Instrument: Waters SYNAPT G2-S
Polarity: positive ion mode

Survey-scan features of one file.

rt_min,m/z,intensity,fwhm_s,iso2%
12.26,706.509,5.1e2,36,-
12.26,717.508,4.7e2,9,-
12.26,717.562,3.9e2,79,-
12.30,601.436,7.4e2,27,-
12.30,770.561,6.9e2,61,-
12.30,864.677,6.0e2,9,-
12.30,215.126,5.7e2,55,-
12.31,745.537,6.9e2,12,-
12.31,734.543,4.6e2,22,-
12.31,334.338,4.2e2,10,-
12.31,820.564,4.0e2,53,-
12.33,577.443,6.7e2,43,-
12.33,714.589,5.1e2,25,-
12.33,773.569,4.2e2,48,-
12.35,663.457,9.6e2,13,-
12.35,870.652,7.0e2,41,-
12.35,269.097,6.2e2,8,-
12.35,782.607,6.1e2,5,-
12.35,283.263,5.3e2,71,-
12.35,301.075,5.1e2,45,-
12.35,702.531,4.2e2,8,-
12.35,718.560,3.8e2,20,-
12.37,171.149,7.8e2,27,-
12.37,522.597,7.0e2,84,-
12.37,577.335,6.4e2,25,-
12.37,647.484,4.4e2,10,-
12.37,733.572,3.8e2,20,-
12.39,780.707,6.3e2,8,-
12.39,839.655,5.1e2,11,-
12.39,517.428,4.4e2,9,-
12.39,700.571,4.4e2,21,-
12.39,828.658,4.4e2,34,-
12.39,766.690,4.0e2,7,-
12.39,594.423,4.0e2,23,-
12.39,506.186,4.0e2,95,-
12.39,351.099,3.9e2,16,-
12.39,729.562,3.9e2,19,-
12.39,545.461,3.8e2,12,-
12.41,539.383,1.3e3,8,-
12.41,761.607,4.4e2,24,-
12.41,230.140,3.9e2,15,-
12.43,789.635,6.6e2,10,-
12.45,809.567,8.0e2,16,-
12.45,269.099,7.0e2,42,-
12.45,379.194,5.5e2,60,-
12.45,720.515,5.3e2,39,-
12.45,473.308,5.1e2,38,-
12.45,865.685,4.0e2,31,-
12.46,788.639,5.4e2,26,-
12.46,908.700,5.0e2,26,-
12.46,696.576,4.5e2,15,-
12.46,871.655,4.4e2,87,-
12.48,688.494,5.3e2,10,-
12.48,771.561,5.2e2,28,-
12.48,692.500,4.6e2,13,-
12.48,512.376,4.2e2,19,-
12.50,640.587,5.1e3,8,11
12.50,756.634,5.3e2,14,-
12.50,745.545,5.1e2,7,-
12.50,864.676,4.5e2,34,-
12.50,418.262,3.8e2,8,-
12.51,536.164,3.8e3,6,-
12.51,537.165,2.2e3,4,-
12.51,538.163,1.3e3,6,-
12.51,281.051,5.5e2,6,-
12.51,635.491,3.8e2,23,-
12.53,663.461,6.2e2,13,-
12.53,747.552,6.2e2,32,-
12.53,519.138,4.4e2,6,-
12.53,775.588,3.8e2,31,-
12.55,666.602,9.9e2,26,-
12.55,675.517,6.9e2,21,-
12.55,670.562,5.7e2,24,-
12.55,793.594,5.3e2,35,-
12.55,665.388,4.2e2,32,-
12.57,742.621,6.4e2,12,-
12.57,677.474,5.3e2,18,-
12.57,717.500,5.2e2,32,-
12.57,556.441,4.9e2,17,-
12.57,423.221,3.8e2,18,-
12.57,811.575,3.8e2,9,-
12.58,691.490,1.6e3,17,-
12.58,492.382,3.9e2,7,-
12.60,476.406,5.7e2,3,-
12.60,694.546,5.3e2,37,-
12.62,445.263,9.1e2,55,-
12.62,667.455,6.0e2,13,-
12.62,368.425,4.8e2,13,-
12.62,615.579,4.5e2,13,-
12.63,610.577,1.4e3,8,-
12.63,804.617,5.2e2,8,-
12.66,645.463,7.2e2,10,-
12.66,493.352,6.8e2,13,-
12.66,621.451,6.3e2,18,-
12.66,311.295,5.5e2,22,-
12.66,761.602,4.9e2,17,-
12.66,551.503,4.7e2,39,-
12.66,787.616,4.6e2,38,-
12.66,717.509,4.6e2,40,-
12.66,887.709,4.3e2,25,-
